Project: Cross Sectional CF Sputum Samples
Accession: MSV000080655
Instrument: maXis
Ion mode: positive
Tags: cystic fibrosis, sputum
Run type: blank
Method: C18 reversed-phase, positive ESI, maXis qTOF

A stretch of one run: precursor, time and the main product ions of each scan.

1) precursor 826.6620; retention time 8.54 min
large, above 25% of base peak: 184.0723
medium, 5-25%: 824.6476	807.4536	768.5966	755.5311	727.5585	560.1025	479.3365	465.2359	274.0252	201.1664	190.0217	185.0762	82.9478

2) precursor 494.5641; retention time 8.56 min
large, above 25% of base peak: 494.5623
medium, 5-25%: 388.1404	377.2479	363.1707	333.7121	332.1524	308.1172	244.8789	242.2888	201.0113	176.0682	159.1795	153.0645	133.0863

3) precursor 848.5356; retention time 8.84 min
large, above 25% of base peak: 781.5597	780.5527	184.0738
medium, 5-25%: 846.6240	845.6312	807.9868	786.5318	503.3231	452.1230	352.2918	317.9247	316.7703	138.0602	128.9293

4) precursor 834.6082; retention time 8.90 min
large, above 25% of base peak: 184.0732	146.9809
medium, 5-25%: 780.5544	778.5848	774.5320	651.5248	611.4016	597.4866	554.2507	417.1390	385.7821	361.2818	207.7607	188.0645

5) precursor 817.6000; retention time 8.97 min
large, above 25% of base peak: 184.0726
medium, 5-25%: 781.5645	759.5771	759.5309	758.5665	757.5096	756.5122	755.4879	754.5712	629.5457	264.2677	257.2474	208.0020	185.0788

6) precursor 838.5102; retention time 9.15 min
large, above 25% of base peak: 781.5536	780.5442	184.0728
medium, 5-25%: 795.0120	721.4698	695.4478	597.4729	578.5195	475.2149	336.1422	273.1012	185.0735	143.0184	135.9567

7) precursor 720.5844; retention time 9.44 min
large, above 25% of base peak: 542.4891	184.0725
medium, 5-25%: 666.4761	578.5190	186.0788	185.0792	146.9799	121.1020
small, below 5%: 607.0154	577.5210	286.3160	171.1987	164.9942	109.1009

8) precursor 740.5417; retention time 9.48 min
large, above 25% of base peak: 184.0729
medium, 5-25%: 725.5500	682.4866	681.4965	603.5303	241.0729	162.9602	80.9288
small, below 5%: 627.3617	233.1730	203.1816	179.0694	104.1077	86.0973

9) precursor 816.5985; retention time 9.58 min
large, above 25% of base peak: 184.0733
medium, 5-25%: 814.5665	758.5623	757.6450	757.5182	756.5004	755.5097	635.5324	185.0768	146.9800	143.0852	124.9995	117.0996	98.9818

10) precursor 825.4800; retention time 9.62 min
large, above 25% of base peak: 305.9797	184.0742
medium, 5-25%: 825.4780	823.6391	707.4895	695.0239	653.1299	306.9778	303.9825	283.9966	251.8306	206.0550	185.0751	91.0541

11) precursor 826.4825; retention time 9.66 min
large, above 25% of base peak: 305.9812	184.0737
medium, 5-25%: 826.4764	770.5031	769.5874	728.5729	723.5271	707.6484	500.1978	308.9803	306.9778	206.0557	145.0848	125.0007

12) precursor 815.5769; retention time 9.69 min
large, above 25% of base peak: 184.0732
medium, 5-25%: 760.5353	758.5311	756.5019	755.4967	666.4752	605.5505	479.7513	326.9207	208.0005	185.0755	178.8306	119.0980	86.0950

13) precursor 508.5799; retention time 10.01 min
large, above 25% of base peak: 508.5795
medium, 5-25%: 506.5817	506.5306	381.3518	338.3803	337.1053	283.2632	256.2918	242.8456	188.0320	177.1143	176.0682	133.0919	89.0592

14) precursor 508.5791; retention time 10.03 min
large, above 25% of base peak: 508.5828
medium, 5-25%: 438.2564	400.8216	360.1745	325.8888	295.8903	270.3190	231.9512	209.1182	184.8911	162.0691	158.9687	120.9991	106.9623

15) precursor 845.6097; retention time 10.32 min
large, above 25% of base peak: 845.6134
medium, 5-25%: 842.6492	780.5516	725.5613	721.5071	536.1763	356.9223	314.9965	279.1195	268.8210	247.0518	216.9168	184.0693	115.9791

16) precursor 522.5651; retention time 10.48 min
large, above 25% of base peak: 522.5637
medium, 5-25%: 521.0046	382.3511	333.3246	305.2656	284.3021	270.3249	270.2768	252.8796	176.0660	147.0118	134.0124	123.1123	100.0747

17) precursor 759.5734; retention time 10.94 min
large, above 25% of base peak: 759.5798	226.9533	184.0735
medium, 5-25%: 425.2678	273.1746	263.1711	244.0624	188.0599	185.0812	158.9619	125.0036	101.0976	93.0686	82.9481

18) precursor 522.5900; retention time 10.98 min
large, above 25% of base peak: 522.5899
medium, 5-25%: 520.5822	320.8656	299.1299	298.3019	271.3228	270.2798	265.0658	254.0428	252.8854	216.9146	212.2687	176.0639	125.0802

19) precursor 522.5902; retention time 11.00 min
large, above 25% of base peak: 522.5871	135.0009
medium, 5-25%: 521.0566	520.5770	381.3329	327.1996	284.2840	270.2762	255.3184	218.9223	175.0327	146.9147	124.0863	90.9704

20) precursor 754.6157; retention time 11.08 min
large, above 25% of base peak: 253.0699	181.0478	163.0733
medium, 5-25%: 647.4542	383.2117	271.0801	254.0752	235.0582	234.0207	216.9224	210.0947	209.0799	207.0619	184.0720

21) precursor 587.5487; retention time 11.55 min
large, above 25% of base peak: 587.5511	283.2625	226.9496	216.9199	90.9763
medium, 5-25%: 492.8885	386.8570	229.9485	225.0940	206.8850	202.1177	190.0162	97.1039	80.9575

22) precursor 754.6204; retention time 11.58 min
large, above 25% of base peak: 271.0793	253.0709	181.0485
medium, 5-25%: 423.8701	389.3090	364.9333	347.0289	254.0766	235.0638	226.9458	209.0813	163.0098	133.1048	125.0008

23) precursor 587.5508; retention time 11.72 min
large, above 25% of base peak: 587.5486
medium, 5-25%: 384.8474	355.1423	337.9905	218.9156	216.9231	215.9090	200.9530	169.9921	163.0030	159.0121	123.0463	107.9661	87.9813

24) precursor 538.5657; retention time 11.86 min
large, above 25% of base peak: 536.5789	282.2792
medium, 5-25%: 493.5466	492.5424	359.2213	358.1219	286.9692	283.2743	282.3374	269.2942	206.8966	191.0261	134.0306	90.9745

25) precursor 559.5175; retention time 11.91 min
large, above 25% of base peak: 559.5159
medium, 5-25%: 515.7847	489.3949	382.9958	366.1491	278.2536	253.9454	239.0102	220.0051	218.9141	216.9180	177.1250	158.9683	90.9763

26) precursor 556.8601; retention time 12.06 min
large, above 25% of base peak: 510.5635	509.5500	508.5420	295.8876	256.2667	226.9485	219.1187	218.9216	210.0540	197.0126	158.9654	152.9639	134.9990	80.9486

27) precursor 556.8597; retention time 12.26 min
large, above 25% of base peak: 510.5540	357.1707	314.1296	308.0533	297.2841	281.2928	271.2779	233.0306	226.9507	210.0538	200.1049	197.0794	179.0989	158.9598

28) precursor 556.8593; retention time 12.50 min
large, above 25% of base peak: 509.5542	509.4873	295.8914	264.8463	254.0814	226.9490	218.9218	216.9214	210.8899	175.0382	169.0827	158.9644	135.0048	80.9484

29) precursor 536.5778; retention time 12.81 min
large, above 25% of base peak: 536.5778	282.2783
medium, 5-25%: 299.3048	296.3260	283.2820	281.2944	272.9839	218.9191	216.9223	208.8834	206.8971	148.0332	124.1158	90.9758

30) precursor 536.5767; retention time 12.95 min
large, above 25% of base peak: 536.5756	534.5706	299.3065	282.2772	281.2936
medium, 5-25%: 479.1501	300.3171	283.2803	244.2233	218.9187	208.0219	206.8923	206.0883	172.9487

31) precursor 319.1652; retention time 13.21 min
large, above 25% of base peak: 319.1660	237.1096	213.1125
medium, 5-25%: 302.1369	278.1391	238.1113	236.1042	215.0911	212.9160	154.1907	137.0998	124.0868	107.0623	57.0497

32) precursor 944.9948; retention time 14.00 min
large, above 25% of base peak: 945.0090	844.6861	822.5603	792.7434	763.7956	747.4895	721.1271	716.6871	635.7745	606.7261	577.9602	552.9972	199.0684	135.0034
